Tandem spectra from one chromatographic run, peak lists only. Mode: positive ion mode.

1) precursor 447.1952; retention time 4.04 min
197.0188: 18; 233.0231: 14; 233.0555: 36; 233.0823: 100; 234.0936: 16; 243.0991: 12; 261.1012: 11; 261.1297: 8; 262.1100: 11; 357.1537: 11; 364.9784: 14; 367.1253: 9; 390.1735: 9; 407.0519: 11; 410.1636: 8; 420.9916: 7; 422.1650: 5; 429.2896: 10; 445.1511: 10; 445.2220: 52

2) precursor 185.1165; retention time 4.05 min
98.9343: 6; 103.0560: 12; 105.0285: 6; 125.0863: 6; 127.0904: 8; 155.0605: 6; 157.1195: 7; 162.0098: 6; 163.1235: 11; 167.1091: 9; 185.1149: 100

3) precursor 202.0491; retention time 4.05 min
87.0306: 100; 99.0822: 90; 174.0301: 69; 183.0594: 69

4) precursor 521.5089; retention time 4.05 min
204.0262: 21; 215.0222: 14; 225.1046: 14; 229.9089: 14; 233.0678: 6; 238.9661: 18; 246.9125: 14; 247.0856: 16; 259.0560: 17; 261.0877: 21; 265.0963: 12; 285.0347: 14; 304.0381: 29; 309.1782: 18; 337.0040: 20; 337.0670: 55; 337.1068: 100; 338.1034: 12; 339.2160: 16; 365.1441: 36; 366.1518: 24; 386.4772: 14; 391.2553: 21; 395.3197: 8; 395.6689: 23; 396.1652: 10; 419.1029: 12; 429.6962: 8; 433.9373: 21; 479.1149: 18; 486.1558: 31; 498.4822: 4; 498.5208: 18; 507.4834: 7; 518.2361: 14; 519.1098: 18

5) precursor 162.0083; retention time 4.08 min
101.0921: 53; 103.9761: 13; 105.0296: 100; 143.1063: 28

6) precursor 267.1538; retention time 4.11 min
93.0714: 100; 109.0721: 56; 155.1059: 56; 192.8761: 74; 195.1494: 84; 208.9182: 75; 215.0189: 51; 227.0558: 78; 233.0542: 46; 249.1324: 16; 249.2207: 56

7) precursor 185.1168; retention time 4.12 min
105.0361: 8; 107.0173: 8; 109.1049: 8; 125.0640: 9; 139.9890: 6; 146.9084: 10; 162.9852: 11; 163.1072: 11; 167.1457: 7; 181.1024: 10; 185.1141: 100

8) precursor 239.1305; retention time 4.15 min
83.0825: 16; 95.0781: 19; 105.0303: 13; 121.1036: 7; 163.0216: 10; 163.0526: 19; 163.0779: 100; 164.0732: 10; 235.0847: 15; 239.1286: 14

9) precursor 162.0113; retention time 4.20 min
97.1008: 37; 101.0923: 42; 105.0260: 100; 105.0331: 92

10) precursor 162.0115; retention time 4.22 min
105.0167: 53; 105.0305: 97; 107.0674: 100; 124.9889: 27; 144.1124: 36

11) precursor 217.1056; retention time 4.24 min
105.0361: 79; 137.0584: 10; 160.9945: 48; 183.0860: 30; 184.1034: 18; 195.0416: 30; 215.0200: 65; 217.1088: 100

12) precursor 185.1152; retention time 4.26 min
84.9523: 10; 127.0936: 15; 142.1129: 9; 160.9693: 9; 167.0378: 13; 170.0537: 9; 175.0292: 12; 181.1262: 9; 185.1132: 100

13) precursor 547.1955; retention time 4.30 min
233.0773: 23; 247.9322: 2; 336.9873: 3; 337.0169: 2; 337.1038: 100; 338.1095: 18; 339.1078: 7

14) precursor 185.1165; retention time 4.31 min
98.9782: 100; 105.0307: 28; 123.1109: 33; 144.1207: 75; 152.1068: 84; 155.0283: 98; 160.9613: 55; 163.1119: 44; 167.0773: 92; 180.0149: 84

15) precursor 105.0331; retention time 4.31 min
104.0651: 10; 105.0321: 100; 105.0673: 14; 105.1248: 9

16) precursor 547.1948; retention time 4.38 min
233.0422: 4; 233.0755: 14; 234.0871: 3; 337.1053: 100; 338.0446: 2; 338.1106: 24; 339.1185: 3

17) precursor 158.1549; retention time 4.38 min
135.9607: 67; 141.0857: 100

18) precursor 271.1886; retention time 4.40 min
105.0306: 6; 141.0432: 6; 171.0977: 5; 176.1281: 3; 189.1285: 5; 210.0163: 4; 211.1017: 3; 211.2072: 11; 215.0308: 3; 229.2150: 4; 230.1014: 5; 237.0752: 6; 242.1185: 3; 247.0790: 4; 253.2153: 4; 265.1003: 12; 271.1868: 100

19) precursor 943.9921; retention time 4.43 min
290.2982: 8; 297.1689: 8; 323.1281: 4; 337.1057: 11; 338.1093: 5; 342.1533: 7; 347.0023: 5; 356.9015: 2; 433.9283: 7; 438.9274: 3; 442.9950: 7; 457.2762: 5; 515.1935: 6; 536.9294: 3; 566.9084: 6; 571.1517: 4; 591.2050: 3; 599.2549: 7; 611.2681: 4; 635.2948: 4; 667.8456: 4; 670.2091: 5; 692.0173: 3; 712.0365: 5; 922.6068: 2; 943.9971: 100

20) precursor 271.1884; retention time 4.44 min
105.0220: 10; 196.9995: 22; 211.0660: 15; 211.2704: 6; 220.0556: 10; 229.0541: 6; 231.1228: 10; 231.9649: 13; 235.1767: 11; 249.0488: 15; 253.2243: 12; 255.1972: 21; 265.0233: 14; 265.1039: 23; 271.1854: 100

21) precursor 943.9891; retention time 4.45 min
131.0904: 9; 173.1096: 12; 177.0800: 9; 327.2190: 4; 337.1030: 17; 365.1296: 5; 386.7408: 8; 392.9480: 5; 421.2595: 4; 428.9272: 6; 451.0399: 3; 495.2141: 11; 508.2979: 7; 510.9760: 8; 594.2703: 5; 603.9375: 5; 612.7250: 5; 627.1992: 4; 648.2052: 7; 695.2937: 4; 720.0485: 11; 729.4381: 6; 731.0927: 8; 733.2604: 4; 764.4245: 9; 773.1452: 6; 782.7006: 2; 859.1154: 5; 862.9728: 3; 927.1159: 4; 943.9764: 100

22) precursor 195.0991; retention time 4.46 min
177.1028: 18; 195.0962: 100

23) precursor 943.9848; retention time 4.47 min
272.1357: 11; 279.1476: 15; 337.0854: 32; 338.0778: 16; 338.1060: 11; 339.2063: 15; 340.2271: 9; 365.1339: 11; 424.9463: 16; 436.2894: 16; 450.9942: 10; 453.2804: 12; 516.2963: 15; 632.1750: 9; 663.3266: 4; 691.2933: 14; 691.7800: 5; 730.9161: 14; 733.1420: 11; 759.4514: 16; 839.0114: 5; 943.9744: 100

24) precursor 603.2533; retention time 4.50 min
90.0692: 12; 160.9828: 9; 215.0123: 6; 233.0809: 10; 239.0338: 7; 259.1036: 12; 260.0866: 8; 261.1033: 39; 267.0299: 10; 289.1503: 10; 291.0363: 8; 293.1366: 7; 321.0313: 6; 323.0116: 8; 325.2556: 7; 336.9983: 11; 337.0777: 19; 337.1078: 17; 337.1944: 6; 341.2187: 9; 358.0597: 7; 361.8834: 6; 362.9040: 7; 365.1396: 100; 366.1168: 23; 366.1393: 31; 366.9438: 11; 367.1091: 6; 383.2462: 8; 388.0474: 10; 395.0526: 7; 400.0693: 9; 408.0634: 9; 411.0027: 10; 430.1539: 6; 569.2260: 6

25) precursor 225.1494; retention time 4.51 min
105.0366: 10; 141.9566: 7; 143.9983: 2; 181.1226: 6; 192.1154: 6; 200.9724: 9; 209.1537: 8; 212.1879: 3; 215.0286: 7; 225.1484: 100

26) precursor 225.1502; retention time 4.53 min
105.0389: 15; 113.0968: 19; 174.0831: 24; 182.9692: 13; 187.0285: 19; 207.1031: 14; 207.1253: 15; 210.8303: 4; 211.0046: 20; 219.0592: 17; 225.1530: 100

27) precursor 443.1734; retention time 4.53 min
149.0299: 7; 158.0310: 6; 174.9961: 2; 181.0303: 6; 197.0810: 6; 231.0652: 5; 233.0331: 16; 233.0799: 100; 234.0771: 19; 235.9655: 3; 248.1285: 8; 258.9155: 10; 259.0251: 8; 330.0624: 6; 333.0925: 8; 337.1054: 5; 339.2266: 7; 367.1676: 5; 371.1728: 4; 387.0046: 6; 389.1862: 6; 390.1294: 8; 405.1277: 10

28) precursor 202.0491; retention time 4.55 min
87.0260: 20; 147.1171: 12; 183.1080: 11; 202.0475: 100

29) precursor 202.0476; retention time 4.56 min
121.1044: 2; 176.9785: 7; 183.1089: 7; 184.1090: 7; 185.1250: 7; 186.1112: 9; 189.0435: 9; 195.1034: 13; 202.0470: 100

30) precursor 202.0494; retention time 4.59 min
114.0334: 9; 149.1199: 10; 173.1119: 8; 184.0986: 10; 202.0477: 100

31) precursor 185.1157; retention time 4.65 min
160.9851: 10; 163.0232: 3; 167.0771: 11; 167.1032: 24; 180.0183: 11; 185.1131: 100

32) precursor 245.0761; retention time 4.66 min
167.0723: 70; 179.0007: 81; 196.9525: 100; 202.9918: 58; 227.1436: 29; 235.0876: 75

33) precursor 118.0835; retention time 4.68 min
117.9592: 18; 118.0854: 100

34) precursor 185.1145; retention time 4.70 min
144.0035: 9; 144.1291: 5; 163.0803: 13; 163.1199: 10; 166.0539: 6; 167.1109: 13; 182.9838: 7; 185.1106: 100

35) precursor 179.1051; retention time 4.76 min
123.0404: 5; 179.1029: 100

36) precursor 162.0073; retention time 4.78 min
79.8991: 18; 97.9834: 26; 105.0328: 100; 107.0729: 24

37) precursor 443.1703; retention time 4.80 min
149.0167: 11; 178.9910: 8; 207.0265: 9; 228.0211: 14; 232.0624: 6; 233.0453: 25; 233.0734: 100; 233.2101: 3; 233.2856: 2; 234.0587: 25; 234.0838: 46; 235.0042: 8; 235.2830: 5; 259.0334: 10; 305.1349: 12; 315.1104: 5; 338.0619: 8; 385.9818: 8; 396.2323: 8; 399.0618: 11; 407.1333: 7

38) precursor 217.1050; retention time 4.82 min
105.0355: 55; 109.0987: 21; 147.9867: 19; 178.9973: 29; 183.1045: 17; 197.0044: 23; 197.0738: 4; 200.1708: 17; 204.1223: 18; 214.9999: 14; 217.1029: 100

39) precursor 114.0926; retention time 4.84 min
113.0672: 100; 114.0375: 66; 114.0891: 34

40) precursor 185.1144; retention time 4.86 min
128.9366: 10; 130.7775: 4; 162.0070: 10; 185.1124: 100

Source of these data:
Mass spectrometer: maXis
Study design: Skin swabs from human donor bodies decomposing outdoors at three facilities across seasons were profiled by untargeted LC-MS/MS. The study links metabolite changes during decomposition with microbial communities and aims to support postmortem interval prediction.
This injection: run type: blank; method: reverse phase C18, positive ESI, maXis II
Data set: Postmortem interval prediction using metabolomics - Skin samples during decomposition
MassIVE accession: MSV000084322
